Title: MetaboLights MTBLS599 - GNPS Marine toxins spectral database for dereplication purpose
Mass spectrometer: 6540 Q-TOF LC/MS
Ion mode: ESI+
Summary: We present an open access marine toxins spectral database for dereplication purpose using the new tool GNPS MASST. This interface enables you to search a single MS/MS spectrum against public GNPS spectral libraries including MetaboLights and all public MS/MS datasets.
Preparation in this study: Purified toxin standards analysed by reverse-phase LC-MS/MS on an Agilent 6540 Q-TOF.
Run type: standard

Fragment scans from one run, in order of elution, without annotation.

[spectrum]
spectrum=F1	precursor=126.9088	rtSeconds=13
62.9232 | 100 / 64.9212 | 30 / 65.0329 | 12 / 67.0481 | 7 / 69.0624 | 6
77.0323 | 15 / 79.0466 | 6 / 80.0438 | 6 / 81.0619 | 5 / 90.9693 | 12
91.0458 | 13

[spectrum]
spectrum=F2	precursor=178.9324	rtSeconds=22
62.9284 | 100 / 64.9263 | 45 / 65.0377 | 6 / 67.0533 | 12 / 69.0706 | 6
70.0636 | 11 / 71.0480 | 11 / 72.9374 | 5 / 73.0286 | 9 / 77.0376 | 23
79.0530 | 16 / 80.0518 | 5 / 81.0675 | 13 / 84.0810 | 8 / 85.0645 | 6
86.0955 | 5 / 87.0428 | 10 / 89.0596 | 10 / 90.9757 | 49 / 91.0531 | 13
93.0687 | 6 / 102.0903 | 13 / 105.0678 | 9 / 106.9506 | 6 / 107.0473 | 8
123.0787 | 7 / 158.9630 | 20

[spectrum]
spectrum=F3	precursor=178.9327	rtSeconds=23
62.9284 | 100 / 64.9265 | 30 / 65.0378 | 12 / 67.0538 | 15 / 69.0332 | 5
69.0694 | 5 / 70.0644 | 8 / 71.0477 | 5 / 73.0282 | 7 / 77.0381 | 16
79.0534 | 8 / 80.0514 | 4 / 81.0684 | 12 / 84.0799 | 14 / 87.0426 | 7
89.0588 | 13 / 90.9759 | 35 / 91.0535 | 11 / 93.0698 | 6 / 94.0654 | 4
95.0474 | 5 / 99.0434 | 8 / 102.0913 | 14 / 105.0689 | 4 / 106.0635 | 4
107.0491 | 5 / 115.0383 | 4 / 119.0840 | 5 / 123.0405 | 5 / 123.0794 | 7
158.9631 | 24

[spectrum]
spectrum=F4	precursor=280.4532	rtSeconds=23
62.0537 | 4 / 62.9227 | 100 / 62.9938 | 4 / 64.9203 | 41 / 65.0325 | 12
67.0473 | 21 / 68.0431 | 7 / 69.0636 | 9 / 70.0588 | 8 / 71.0416 | 9
73.0211 | 12 / 77.0309 | 31 / 79.0468 | 22 / 81.0617 | 16 / 83.0403 | 5
83.0772 | 4 / 84.0722 | 21 / 87.0356 | 10 / 89.0511 | 26 / 90.9673 | 41
91.0452 | 14 / 93.0603 | 5 / 95.0401 | 4 / 95.0758 | 7 / 97.0543 | 4
99.0341 | 10 / 102.0810 | 23 / 105.0599 | 6 / 106.0533 | 4 / 107.0375 | 5
123.1052 | 5 / 133.0733 | 7 / 158.9486 | 26 / 159.0490 | 6 / 202.0881 | 7
226.9293 | 43

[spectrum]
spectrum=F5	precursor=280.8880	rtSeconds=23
62.9229 | 100 / 64.9212 | 41 / 64.9715 | 7 / 65.0318 | 14 / 67.0478 | 21
69.0273 | 6 / 69.0643 | 12 / 70.0587 | 13 / 71.0426 | 11 / 73.0212 | 17
77.0312 | 28 / 79.0470 | 18 / 80.0463 | 7 / 81.0622 | 27 / 83.0772 | 6
84.0727 | 25 / 87.0361 | 21 / 89.0514 | 40 / 90.9678 | 42 / 91.0461 | 18
93.0609 | 8 / 95.0760 | 11 / 97.0564 | 10 / 99.0338 | 15 / 102.0812 | 37
105.0602 | 7 / 107.0606 | 6 / 115.0301 | 9 / 123.0685 | 7 / 123.1053 | 12
133.0738 | 11 / 158.9489 | 27 / 159.0486 | 10 / 216.1041 | 13 / 220.9142 | 6
226.9307 | 49

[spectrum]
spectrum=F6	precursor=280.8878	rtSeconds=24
62.9228 | 100 / 64.9205 | 48 / 64.9709 | 13 / 65.0319 | 19 / 67.0480 | 26
69.0631 | 11 / 70.0583 | 13 / 71.0429 | 7 / 73.0213 | 14 / 73.0572 | 7
77.0312 | 26 / 79.0467 | 20 / 80.0454 | 8 / 81.0620 | 34 / 84.0727 | 39
85.0555 | 11 / 87.0356 | 26 / 89.0515 | 31 / 90.9678 | 48 / 91.0454 | 19
93.0487 | 6 / 93.0598 | 8 / 95.0765 | 10 / 99.0339 | 14 / 102.0817 | 40
105.0588 | 9 / 107.0388 | 6 / 115.0284 | 8 / 120.0702 | 6 / 123.0691 | 10
123.1039 | 13 / 133.0736 | 8 / 158.9487 | 41 / 159.0503 | 8 / 216.1026 | 9
226.9297 | 33

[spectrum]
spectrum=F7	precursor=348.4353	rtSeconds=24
62.0542 | 8 / 62.9228 | 100 / 64.9208 | 44 / 64.9703 | 21 / 65.0320 | 17
67.0479 | 26 / 68.0432 | 9 / 69.0631 | 14 / 70.0588 | 18 / 71.0417 | 11
73.0211 | 19 / 77.0311 | 28 / 79.0464 | 34 / 80.0465 | 9 / 81.0615 | 35
84.0727 | 50 / 85.0567 | 8 / 87.0355 | 18 / 89.0512 | 45 / 90.9674 | 62
91.0445 | 25 / 93.0603 | 8 / 94.0560 | 9 / 95.0758 | 15 / 99.0339 | 15
102.0815 | 43 / 105.0593 | 7 / 115.0277 | 8 / 115.0415 | 10 / 121.0883 | 8
123.0701 | 8 / 123.1037 | 20 / 158.9485 | 62 / 216.1027 | 14 / 226.9298 | 32
294.9101 | 31

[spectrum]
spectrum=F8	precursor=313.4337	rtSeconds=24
62.9222 | 100 / 64.9200 | 38 / 64.9707 | 31 / 65.0316 | 20 / 67.0471 | 29
69.0624 | 15 / 70.0584 | 16 / 71.0410 | 11 / 73.0208 | 24 / 77.0305 | 36
79.0457 | 26 / 81.0615 | 42 / 84.0717 | 44 / 85.0559 | 10 / 87.0347 | 25
89.0503 | 46 / 90.9667 | 77 / 91.0445 | 25 / 93.0593 | 12 / 95.0752 | 12
97.0554 | 10 / 99.0334 | 13 / 102.0805 | 52 / 105.0592 | 10 / 113.0480 | 8
115.0269 | 14 / 116.0954 | 10 / 123.0291 | 11 / 123.0661 | 9 / 123.1037 | 13
133.0728 | 10 / 158.9471 | 79 / 159.0480 | 12 / 216.1001 | 12 / 226.9280 | 22
294.9096 | 26

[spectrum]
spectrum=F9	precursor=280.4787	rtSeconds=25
62.9283 | 97 / 64.9265 | 48 / 64.9767 | 35 / 65.0376 | 14 / 67.0534 | 34
69.0330 | 10 / 69.0693 | 17 / 70.0646 | 16 / 71.0490 | 14 / 73.0277 | 25
77.0379 | 32 / 79.0537 | 31 / 80.0541 | 9 / 81.0687 | 37 / 84.0797 | 51
85.0643 | 10 / 87.0433 | 29 / 89.0589 | 49 / 90.9761 | 76 / 91.0534 | 35
93.0684 | 12 / 95.0845 | 17 / 97.0630 | 8 / 99.0428 | 27 / 102.0903 | 47
105.0690 | 12 / 115.0379 | 11 / 116.1061 | 9 / 119.0839 | 9 / 123.0395 | 9
123.0787 | 8 / 123.1155 | 13 / 133.0859 | 12 / 158.9630 | 100 / 216.1214 | 12
226.9499 | 19

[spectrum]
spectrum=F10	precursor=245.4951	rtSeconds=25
62.9284 | 60 / 64.9265 | 26 / 64.9766 | 31 / 65.0384 | 13 / 67.0533 | 25
69.0328 | 7 / 69.0686 | 9 / 70.0645 | 9 / 71.0490 | 7 / 73.0277 | 21
73.0643 | 7 / 77.0378 | 27 / 79.0534 | 21 / 81.0692 | 24 / 84.0797 | 35
87.0433 | 18 / 89.0590 | 32 / 90.9757 | 44 / 91.0534 | 19 / 93.0690 | 12
95.0843 | 8 / 97.0635 | 9 / 99.0433 | 14 / 102.0905 | 29 / 105.0689 | 8
107.0839 | 8 / 113.0583 | 7 / 115.0376 | 7 / 123.0412 | 7 / 123.0796 | 9
123.1151 | 11 / 133.0848 | 10 / 158.9630 | 100 / 159.0643 | 8 / 216.1219 | 7
226.9497 | 9

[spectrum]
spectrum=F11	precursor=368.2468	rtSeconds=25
62.9284 | 60 / 64.9264 | 28 / 64.9766 | 38 / 65.0378 | 12 / 67.0535 | 28
69.0689 | 13 / 70.0645 | 11 / 71.0486 | 11 / 73.0280 | 26 / 77.0379 | 30
79.0532 | 21 / 80.0509 | 7 / 81.0691 | 35 / 84.0800 | 31 / 85.0636 | 10
87.0430 | 22 / 89.0591 | 39 / 90.9758 | 43 / 91.0534 | 29 / 93.0686 | 16
95.0843 | 14 / 97.0646 | 9 / 99.0437 | 12 / 102.0905 | 25 / 105.0686 | 10
107.9658 | 8 / 123.0410 | 10 / 123.0796 | 9 / 123.1156 | 11 / 133.0853 | 8
135.0009 | 8 / 158.9630 | 100 / 164.1414 | 10 / 226.9508 | 11 / 294.9375 | 14
362.9246 | 14

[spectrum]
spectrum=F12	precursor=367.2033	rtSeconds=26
62.9222 | 53 / 64.9200 | 23 / 64.9704 | 39 / 65.0317 | 16 / 67.0470 | 26
69.0618 | 10 / 70.0588 | 11 / 71.0417 | 12 / 73.0208 | 19 / 77.0304 | 31
79.0460 | 20 / 80.9388 | 8 / 81.0611 | 26 / 84.0716 | 29 / 85.0559 | 8
87.0348 | 22 / 89.0503 | 38 / 90.9669 | 39 / 91.0448 | 25 / 93.0596 | 11
95.0765 | 9 / 99.0344 | 14 / 102.0800 | 26 / 105.0579 | 8 / 107.9550 | 7
115.0265 | 9 / 123.0291 | 10 / 123.0678 | 9 / 123.1030 | 10 / 133.0725 | 7
158.9475 | 100 / 164.1268 | 13 / 216.1030 | 8 / 226.9281 | 8 / 294.9081 | 9
362.8886 | 15

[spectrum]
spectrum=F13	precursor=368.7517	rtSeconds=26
62.9283 | 37 / 64.9265 | 20 / 64.9766 | 26 / 65.0375 | 14 / 67.0533 | 30
69.0325 | 7 / 69.0690 | 16 / 70.0648 | 15 / 71.0480 | 11 / 73.0282 | 19
77.0382 | 28 / 79.0536 | 26 / 80.9467 | 9 / 81.0693 | 29 / 83.0487 | 8
83.0846 | 9 / 84.0803 | 29 / 85.0642 | 10 / 87.0428 | 24 / 89.0589 | 37
90.9761 | 35 / 91.0535 | 21 / 93.0689 | 13 / 95.0842 | 13 / 97.0641 | 7
99.0426 | 11 / 102.0907 | 25 / 105.0688 | 12 / 115.0381 | 8 / 123.0412 | 10
123.0791 | 8 / 123.1162 | 9 / 158.9628 | 100 / 164.1422 | 14 / 294.9368 | 11
362.9242 | 12

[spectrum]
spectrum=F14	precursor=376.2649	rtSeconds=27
62.9285 | 100 / 64.9264 | 35 / 64.9765 | 16 / 65.0378 | 22 / 67.0537 | 35
69.0328 | 11 / 69.0689 | 15 / 70.0646 | 14 / 71.0488 | 14 / 73.0282 | 24
73.0636 | 8 / 74.0949 | 8 / 77.0381 | 42 / 79.0537 | 26 / 81.0696 | 36
84.0803 | 25 / 85.0634 | 11 / 87.0435 | 19 / 89.0590 | 40 / 90.9763 | 20
91.0535 | 32 / 93.0693 | 11 / 95.0846 | 19 / 97.0642 | 13 / 99.0437 | 16
102.0901 | 26 / 105.0692 | 15 / 107.0835 | 11 / 109.0641 | 9 / 109.1009 | 9
115.0522 | 8 / 119.0834 | 8 / 123.0406 | 12 / 123.0790 | 12 / 158.9626 | 57
164.1423 | 24

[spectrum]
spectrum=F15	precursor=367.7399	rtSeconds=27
62.9282 | 100 / 64.9265 | 42 / 64.9768 | 7 / 65.0378 | 14 / 67.0537 | 21
69.0329 | 5 / 69.0692 | 10 / 70.0654 | 8 / 71.0482 | 13 / 73.0272 | 12
77.0380 | 26 / 79.0538 | 20 / 81.0693 | 20 / 84.0797 | 17 / 85.0639 | 7
87.0430 | 13 / 89.0586 | 17 / 90.9754 | 7 / 91.0536 | 16 / 93.0688 | 10
95.0842 | 7 / 97.0637 | 10 / 99.0433 | 8 / 102.0909 | 10 / 105.0691 | 11
107.0843 | 8 / 109.0632 | 6 / 115.0378 | 5 / 115.0533 | 8 / 121.0995 | 5
123.0407 | 5 / 123.0791 | 11 / 123.1158 | 5 / 135.0795 | 5 / 158.9628 | 33
164.1420 | 25

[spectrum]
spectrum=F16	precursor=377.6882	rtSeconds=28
62.9284 | 100 / 62.9815 | 5 / 64.9266 | 40 / 64.9768 | 9 / 65.0385 | 10
67.0534 | 20 / 69.0689 | 7 / 70.0648 | 4 / 71.0486 | 9 / 73.0274 | 6
74.9330 | 4 / 77.0383 | 25 / 79.0534 | 15 / 80.9463 | 3 / 81.0691 | 15
84.0801 | 13 / 85.0270 | 3 / 85.0629 | 4 / 87.0431 | 10 / 89.0591 | 15
91.0529 | 14 / 93.0688 | 8 / 95.0844 | 5 / 97.0637 | 5 / 99.0427 | 6
102.0900 | 6 / 105.0687 | 6 / 107.0482 | 4 / 107.0839 | 5 / 109.0638 | 4
111.0431 | 4 / 115.0512 | 3 / 121.1000 | 5 / 123.0786 | 9 / 158.9624 | 20
164.1421 | 19

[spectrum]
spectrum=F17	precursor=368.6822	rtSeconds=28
62.9283 | 100 / 62.9988 | 3 / 64.9265 | 39 / 64.9762 | 6 / 65.0379 | 9
67.0536 | 14 / 69.0327 | 2 / 69.0692 | 4 / 70.0649 | 3 / 71.0485 | 6
73.0266 | 4 / 74.9315 | 3 / 77.0378 | 14 / 79.0535 | 12 / 81.0687 | 8
84.0797 | 4 / 85.0640 | 3 / 87.0424 | 5 / 89.0582 | 4 / 91.0533 | 12
93.0676 | 4 / 95.0841 | 4 / 97.0641 | 5 / 99.0435 | 3 / 101.0598 | 3
102.0905 | 5 / 105.0693 | 4 / 107.0835 | 4 / 109.0624 | 4 / 109.0988 | 3
119.0845 | 3 / 121.0983 | 3 / 123.0792 | 6 / 131.0850 | 2 / 158.9630 | 13
164.1418 | 12

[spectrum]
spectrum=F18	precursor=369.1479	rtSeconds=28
62.9223 | 100 / 62.9761 | 3 / 64.9202 | 39 / 64.9701 | 5 / 65.0319 | 8
67.0475 | 6 / 71.0420 | 4 / 72.9290 | 3 / 73.0200 | 3 / 77.0306 | 11
79.0459 | 7 / 81.0614 | 8 / 84.0703 | 3 / 87.0351 | 3 / 89.0510 | 6
91.0446 | 7 / 93.0602 | 3 / 95.0752 | 4 / 97.0557 | 4 / 99.0335 | 3
102.0804 | 3 / 105.0598 | 5 / 109.0520 | 3 / 115.0413 | 2 / 119.0718 | 2
123.0671 | 5 / 158.9467 | 10 / 164.1255 | 9

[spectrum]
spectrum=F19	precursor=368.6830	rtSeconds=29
62.9285 | 100 / 64.9266 | 41 / 64.9769 | 5 / 65.0375 | 3 / 67.0533 | 7
69.0690 | 2 / 71.0484 | 2 / 73.0275 | 2 / 74.9319 | 3 / 77.0379 | 10
79.0535 | 6 / 81.0691 | 5 / 84.0803 | 3 / 91.0538 | 6 / 95.0847 | 2
105.0685 | 2 / 123.0780 | 2 / 158.9626 | 8 / 164.1419 | 4

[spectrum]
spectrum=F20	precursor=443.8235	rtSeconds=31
62.9285 | 100 / 64.9265 | 34 / 64.9776 | 2 / 65.0371 | 5 / 67.0533 | 8
72.9369 | 4 / 74.9311 | 5 / 77.0374 | 11 / 79.0532 | 6 / 81.0690 | 4
84.0802 | 3 / 91.0531 | 5 / 99.0418 | 2 / 102.0903 | 3 / 107.0485 | 2
109.0634 | 2 / 158.9625 | 9

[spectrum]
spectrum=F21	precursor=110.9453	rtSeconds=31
62.9283 | 100 / 64.9267 | 43 / 65.0372 | 6 / 67.0537 | 11 / 68.0485 | 2
69.0692 | 3 / 70.0644 | 3 / 71.9285 | 3 / 72.0441 | 3 / 72.9364 | 3
74.9329 | 4 / 77.0377 | 17 / 79.0534 | 7 / 80.0494 | 2 / 81.0685 | 6
84.0800 | 3 / 89.0591 | 6 / 91.0536 | 8 / 95.0839 | 3 / 99.0443 | 3
102.0909 | 4 / 107.0472 | 2

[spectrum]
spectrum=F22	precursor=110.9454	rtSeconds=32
62.9283 | 100 / 64.9265 | 41 / 65.0376 | 9 / 67.0534 | 8 / 69.0339 | 3
69.0695 | 5 / 70.0650 | 4 / 72.9361 | 4 / 73.0274 | 3 / 74.9316 | 4
77.0378 | 20 / 79.0537 | 10 / 80.0495 | 5 / 81.0687 | 6 / 82.0646 | 3
83.0475 | 3 / 84.0800 | 7 / 87.0423 | 2 / 89.0592 | 6 / 91.0526 | 12
93.0687 | 3 / 94.0636 | 3 / 95.0845 | 4 / 99.0435 | 4 / 102.0897 | 3
105.0686 | 2 / 106.0644 | 2 / 107.0488 | 3

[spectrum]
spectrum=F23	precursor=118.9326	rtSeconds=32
62.9285 | 100 / 64.9267 | 35 / 65.0380 | 8 / 67.0536 | 10 / 69.0695 | 4
70.0644 | 4 / 72.9362 | 3 / 74.9321 | 4 / 77.0380 | 18 / 79.0532 | 11
80.0499 | 4 / 81.0697 | 9 / 84.0805 | 7 / 85.0640 | 2 / 87.0433 | 3
89.0586 | 4 / 91.0535 | 11 / 93.0684 | 3 / 94.0637 | 2 / 99.0442 | 5
102.0906 | 5 / 105.0681 | 2

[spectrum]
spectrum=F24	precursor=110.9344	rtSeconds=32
62.9222 | 100 / 64.9202 | 40 / 65.0314 | 11 / 67.0465 | 12 / 69.0262 | 3
69.0621 | 3 / 70.0583 | 5 / 72.9286 | 2 / 73.0210 | 3 / 74.9257 | 3
77.0302 | 22 / 78.0353 | 3 / 79.0454 | 12 / 80.0409 | 4 / 81.0609 | 10
82.0564 | 3 / 84.0717 | 8 / 85.0550 | 3 / 87.0343 | 4 / 89.0495 | 7
91.0447 | 10 / 93.0595 | 3 / 99.0335 | 2 / 102.0801 | 6 / 105.0584 | 3
106.0552 | 2 / 107.0372 | 3 / 107.0730 | 2

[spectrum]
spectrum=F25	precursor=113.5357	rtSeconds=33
62.9285 | 100 / 64.9266 | 46 / 64.9765 | 2 / 65.0381 | 10 / 67.0533 | 8
68.0492 | 2 / 69.0696 | 3 / 70.0637 | 4 / 71.0486 | 3 / 73.0276 | 3
74.9336 | 3 / 77.0378 | 23 / 79.0536 | 13 / 80.0488 | 3 / 81.0693 | 8
84.0801 | 4 / 85.0637 | 2 / 87.0436 | 3 / 89.0586 | 10 / 91.0534 | 6
93.0562 | 2 / 93.0681 | 3 / 99.0429 | 4 / 102.0902 | 5 / 105.0675 | 4
107.0498 | 2

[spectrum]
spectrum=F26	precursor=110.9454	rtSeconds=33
62.9284 | 100 / 64.9264 | 44 / 65.0380 | 8 / 67.0409 | 2 / 67.0533 | 10
68.0500 | 3 / 69.0686 | 4 / 70.0640 | 2 / 71.0478 | 2 / 73.0285 | 2
74.9333 | 2 / 77.0377 | 22 / 78.0422 | 3 / 79.0535 | 12 / 80.0509 | 3
81.0689 | 8 / 82.0647 | 3 / 84.0799 | 7 / 87.0434 | 6 / 89.0586 | 11
91.0533 | 10 / 93.0689 | 3 / 99.0422 | 3 / 102.0901 | 6 / 105.0687 | 2
107.0478 | 2

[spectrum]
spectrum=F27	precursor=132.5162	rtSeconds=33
62.9286 | 100 / 64.9264 | 39 / 64.9761 | 2 / 65.0381 | 9 / 67.0534 | 7
70.0652 | 2 / 71.0482 | 2 / 73.0270 | 4 / 77.0376 | 17 / 78.0392 | 2
79.0536 | 15 / 80.0491 | 3 / 80.9483 | 2 / 81.0697 | 8 / 82.0675 | 2
84.0803 | 4 / 85.0653 | 2 / 87.0440 | 4 / 89.0593 | 8 / 91.0534 | 8
93.0670 | 2 / 95.0849 | 2 / 97.0639 | 3 / 99.0443 | 2 / 102.0905 | 5
105.0675 | 2

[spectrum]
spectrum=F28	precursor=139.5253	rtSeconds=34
62.9284 | 100 / 64.9264 | 39 / 65.0377 | 11 / 67.0537 | 11 / 69.0695 | 5
70.0648 | 2 / 71.0495 | 2 / 71.9284 | 2 / 72.9358 | 2 / 73.0270 | 3
74.9318 | 2 / 77.0380 | 19 / 79.0537 | 8 / 80.0503 | 3 / 81.0687 | 7
84.0802 | 4 / 87.0433 | 5 / 89.0594 | 9 / 91.0534 | 8 / 93.0691 | 3
95.0838 | 2 / 97.0640 | 3 / 99.0430 | 3 / 102.0906 | 3 / 105.0690 | 3
107.0504 | 3 / 114.0898 | 2

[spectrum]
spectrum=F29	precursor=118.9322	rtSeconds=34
62.9284 | 100 / 63.0219 | 2 / 64.9266 | 41 / 64.9767 | 3 / 65.0377 | 8
67.0535 | 11 / 69.0701 | 7 / 70.0651 | 5 / 71.0493 | 2 / 72.0427 | 2
74.9317 | 3 / 77.0380 | 19 / 79.0534 | 12 / 80.0496 | 5 / 81.0691 | 7
82.0682 | 2 / 84.0799 | 7 / 85.0638 | 2 / 87.0427 | 5 / 89.0587 | 9
91.0529 | 9 / 93.0687 | 4 / 95.0840 | 3 / 97.0642 | 3 / 102.0898 | 3

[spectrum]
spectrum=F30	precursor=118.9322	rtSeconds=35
62.9284 | 100 / 63.0211 | 2 / 64.9267 | 42 / 64.9765 | 3 / 65.0384 | 12
67.0536 | 8 / 69.0328 | 3 / 69.0700 | 4 / 70.0647 | 3 / 71.0474 | 3
72.9365 | 4 / 73.0278 | 5 / 74.9311 | 3 / 77.0379 | 25 / 79.0537 | 13
80.0487 | 3 / 81.0697 | 9 / 84.0809 | 3 / 87.0442 | 4 / 89.0593 | 10
91.0534 | 12 / 92.0505 | 2 / 95.0844 | 3 / 97.0636 | 2 / 102.0901 | 3
105.0695 | 2 / 106.0643 | 2 / 107.0491 | 3 / 114.0906 | 3 / 115.0377 | 3
115.0512 | 3

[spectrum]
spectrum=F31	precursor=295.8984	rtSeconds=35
62.9284 | 100 / 63.0225 | 2 / 64.9264 | 34 / 64.9770 | 3 / 65.0376 | 11
67.0536 | 11 / 69.0329 | 2 / 69.0687 | 6 / 70.0645 | 4 / 72.0444 | 2
72.9369 | 3 / 73.0282 | 4 / 77.0378 | 25 / 78.0436 | 3 / 79.0536 | 14
80.0495 | 5 / 81.0692 | 9 / 82.0632 | 2 / 84.0803 | 4 / 87.0434 | 5
89.0595 | 10 / 91.0536 | 8 / 93.0682 | 3 / 95.0490 | 3 / 95.0843 | 3
97.0648 | 3 / 99.0448 | 3 / 102.0904 | 2 / 105.0683 | 5 / 107.0475 | 4
115.0374 | 3 / 115.0528 | 3 / 158.9626 | 20 / 164.1410 | 2 / 174.9351 | 3

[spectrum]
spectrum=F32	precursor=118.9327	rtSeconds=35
62.9283 | 100 / 64.9266 | 46 / 64.9760 | 4 / 65.0376 | 16 / 67.0533 | 16
69.0694 | 6 / 70.0648 | 5 / 71.0488 | 3 / 73.0281 | 7 / 77.0378 | 37
79.0537 | 15 / 80.0491 | 3 / 81.0684 | 12 / 84.0804 | 4 / 87.0433 | 9
89.0597 | 8 / 91.0534 | 19 / 93.0684 | 3 / 94.0642 | 3 / 115.0535 | 5

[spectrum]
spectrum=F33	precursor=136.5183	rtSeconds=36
62.9285 | 100 / 64.9263 | 43 / 64.9757 | 4 / 65.0380 | 16 / 67.0416 | 3
67.0533 | 11 / 68.0527 | 3 / 69.0698 | 6 / 72.9367 | 3 / 73.0276 | 5
77.0380 | 37 / 78.0450 | 3 / 79.0535 | 19 / 80.0491 | 7 / 81.0691 | 9
82.0631 | 3 / 83.0847 | 4 / 84.0810 | 3 / 87.0434 | 4 / 89.0586 | 13
91.0529 | 19 / 93.0678 | 3 / 97.0628 | 4 / 102.0889 | 4 / 105.0678 | 5

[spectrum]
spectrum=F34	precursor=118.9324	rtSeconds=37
62.9284 | 100 / 64.9265 | 51 / 64.9764 | 4 / 65.0379 | 15 / 66.0439 | 3
67.0537 | 16 / 68.0517 | 3 / 70.0659 | 4 / 72.9361 | 5 / 73.0277 | 4
77.0378 | 32 / 79.0535 | 16 / 80.0508 | 3 / 81.0691 | 10 / 82.0650 | 4
84.0805 | 5 / 87.0436 | 5 / 89.0590 | 9 / 91.0534 | 12 / 93.0692 | 5
95.0853 | 5 / 99.0434 | 3 / 102.0903 | 3 / 105.0679 | 4 / 106.0645 | 3
107.0485 | 6 / 109.0631 | 3

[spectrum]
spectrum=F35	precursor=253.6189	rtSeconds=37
62.9285 | 100 / 64.9265 | 40 / 64.9764 | 4 / 65.0378 | 11 / 66.0387 | 3
67.0531 | 12 / 71.0482 | 4 / 71.9292 | 3 / 72.9354 | 3 / 73.0287 | 6
74.9310 | 3 / 77.0382 | 30 / 78.0422 | 3 / 79.0534 | 15 / 80.0496 | 3
81.0684 | 9 / 82.0664 | 3 / 83.0480 | 3 / 84.0790 | 3 / 87.0434 | 3
89.0592 | 4 / 91.0534 | 19 / 92.0531 | 3 / 93.0691 | 3 / 95.0834 | 4
102.0905 | 5 / 105.0687 | 4 / 107.0475 | 3 / 123.1158 | 3 / 158.9633 | 17
164.1418 | 6 / 174.9357 | 4 / 190.9105 | 4

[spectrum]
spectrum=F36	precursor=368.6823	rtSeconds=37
62.9284 | 100 / 64.9264 | 44 / 64.9757 | 3 / 65.0377 | 9 / 66.0453 | 3
67.0534 | 11 / 69.0328 | 3 / 69.0697 | 4 / 72.9359 | 3 / 73.0291 | 4
77.0380 | 24 / 78.0429 | 3 / 79.0532 | 15 / 81.0689 | 5 / 83.0484 | 3
84.0808 | 3 / 87.0432 | 4 / 89.0599 | 11 / 91.0531 | 12 / 93.0661 | 4
95.0841 | 4 / 97.0643 | 4 / 105.0684 | 3 / 158.9635 | 21 / 174.9372 | 4
190.9103 | 5

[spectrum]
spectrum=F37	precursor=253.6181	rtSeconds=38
62.9285 | 100 / 64.9266 | 47 / 64.9765 | 5 / 65.0379 | 10 / 66.0446 | 3
67.0535 | 9 / 69.0333 | 3 / 69.0688 | 3 / 71.0475 | 3 / 72.9358 | 3
73.0281 | 4 / 77.0382 | 23 / 78.0375 | 3 / 79.0536 | 11 / 81.0681 | 7
84.0801 | 5 / 87.0428 | 4 / 89.0583 | 5 / 91.0538 | 11 / 95.0843 | 3
123.1167 | 3 / 158.9631 | 20 / 164.1431 | 3 / 174.9378 | 5

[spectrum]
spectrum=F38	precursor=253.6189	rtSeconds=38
62.9284 | 100 / 64.9264 | 45 / 64.9768 | 3 / 65.0382 | 8 / 67.0528 | 7
69.0695 | 4 / 70.0633 | 3 / 73.0279 | 5 / 75.0434 | 4 / 77.0382 | 21
79.0539 | 9 / 80.0501 | 2 / 81.0682 | 9 / 82.0667 | 2 / 84.0807 | 4
87.0432 | 5 / 89.0600 | 5 / 91.0530 | 10 / 93.0687 | 2 / 95.0852 | 4
99.0443 | 3 / 105.0700 | 3 / 107.0479 | 3 / 117.0549 | 3 / 123.0816 | 3
123.1139 | 2 / 158.9627 | 19 / 164.1421 | 6 / 174.9347 | 4 / 190.9107 | 3

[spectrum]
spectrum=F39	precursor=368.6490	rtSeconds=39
62.9223 | 100 / 64.9203 | 43 / 64.9714 | 3 / 65.0318 | 8 / 67.0474 | 10
70.0600 | 3 / 71.0409 | 3 / 71.9216 | 3 / 72.9286 | 2 / 73.0200 | 5
74.9242 | 3 / 75.0351 | 3 / 77.0303 | 15 / 79.0462 | 12 / 81.0612 | 7
82.0599 | 3 / 84.0725 | 3 / 87.0345 | 4 / 89.0510 | 5 / 91.0449 | 10
93.0601 | 4 / 95.0759 | 3 / 99.0326 | 3 / 105.0595 | 3 / 109.0520 | 3
117.0542 | 3 / 158.9472 | 24 / 164.1257 | 5 / 174.9196 | 5 / 190.8923 | 3

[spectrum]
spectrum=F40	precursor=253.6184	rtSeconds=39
62.9284 | 100 / 64.9266 | 50 / 64.9766 | 5 / 65.0378 | 8 / 67.0537 | 9
69.0697 | 3 / 70.0643 | 2 / 71.0481 | 3 / 72.9366 | 3 / 73.0276 | 4
74.9314 | 5 / 75.0427 | 4 / 77.0373 | 13 / 79.0524 | 6 / 81.0686 | 6
87.0427 | 6 / 89.0590 | 8 / 91.0533 | 9 / 93.0681 | 5 / 107.0849 | 3
115.0385 | 3 / 158.9627 | 23 / 164.1412 | 3 / 174.9372 | 4 / 190.9084 | 4
216.1207 | 3
